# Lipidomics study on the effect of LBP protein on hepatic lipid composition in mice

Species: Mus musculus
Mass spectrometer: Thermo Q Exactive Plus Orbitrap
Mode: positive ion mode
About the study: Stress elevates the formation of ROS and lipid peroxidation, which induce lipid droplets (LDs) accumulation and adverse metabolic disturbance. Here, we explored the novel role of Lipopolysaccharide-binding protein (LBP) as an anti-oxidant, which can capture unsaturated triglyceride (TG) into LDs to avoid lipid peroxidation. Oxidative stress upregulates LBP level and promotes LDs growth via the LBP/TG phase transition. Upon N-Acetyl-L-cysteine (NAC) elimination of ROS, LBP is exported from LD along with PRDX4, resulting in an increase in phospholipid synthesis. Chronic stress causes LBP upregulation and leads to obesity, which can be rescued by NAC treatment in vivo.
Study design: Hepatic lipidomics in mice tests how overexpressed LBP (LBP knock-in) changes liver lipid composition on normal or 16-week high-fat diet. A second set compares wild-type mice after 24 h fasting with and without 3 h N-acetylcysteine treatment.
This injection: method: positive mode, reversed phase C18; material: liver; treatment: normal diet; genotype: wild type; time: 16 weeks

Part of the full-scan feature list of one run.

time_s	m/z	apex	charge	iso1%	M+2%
1164	401.343	6.8e4	-	-	-
1164	228.270	6.7e4	-	-	-
1164	370.297	6.7e4	-	-	-
1164	967.940	6.7e4	-	-	-
1164	404.302	5.8e4	-	-	-
1166	243.197	7.5e4	-	-	-
1166	201.113	7.1e4	-	-	-
1166	485.361	6.8e4	-	-	-
1167	415.213	1.0e5	-	-	-
1167	290.161	8.9e4	-	-	-
1167	436.345	7.8e4	-	-	-
1167	300.254	6.0e4	-	-	-
1168	794.727	6.4e4	-	-	-
1170	946.883	1.1e5	-	-	-
1170	265.254	1.1e5	-	-	-
1170	344.244	9.1e4	-	-	-
1170	836.774	7.9e4	-	-	-
1171	765.581	3.8e5	-	-	-
1171	272.150	8.9e4	-	-	-
1171	811.761	8.6e4	-	-	-
1171	837.776	8.1e4	-	-	-
1171	275.279	8.0e4	-	-	-
1171	615.578	6.9e4	-	-	-
1171	846.755	6.6e4	-	-	-
1172	482.407	3.6e5	-	-	-
1172	366.200	2.6e5	-	-	-
1172	303.130	2.0e5	-	-	-
1172	828.787	1.9e5	-	-	-
1172	1637.471	1.5e5	-	-	-
1172	600.472	1.2e5	-	-	-
1172	979.625	1.2e5	-	-	-
1172	381.218	1.1e5	-	-	-
1172	523.475	9.7e4	-	-	-
1172	366.110	9.2e4	-	-	-
1172	206.447	8.8e4	-	-	-
1172	520.335	8.8e4	-	-	-
1172	239.150	8.6e4	-	-	-
1172	212.945	7.5e4	-	-	-
1172	527.438	7.4e4	-	-	-
1172	307.228	7.2e4	-	-	-
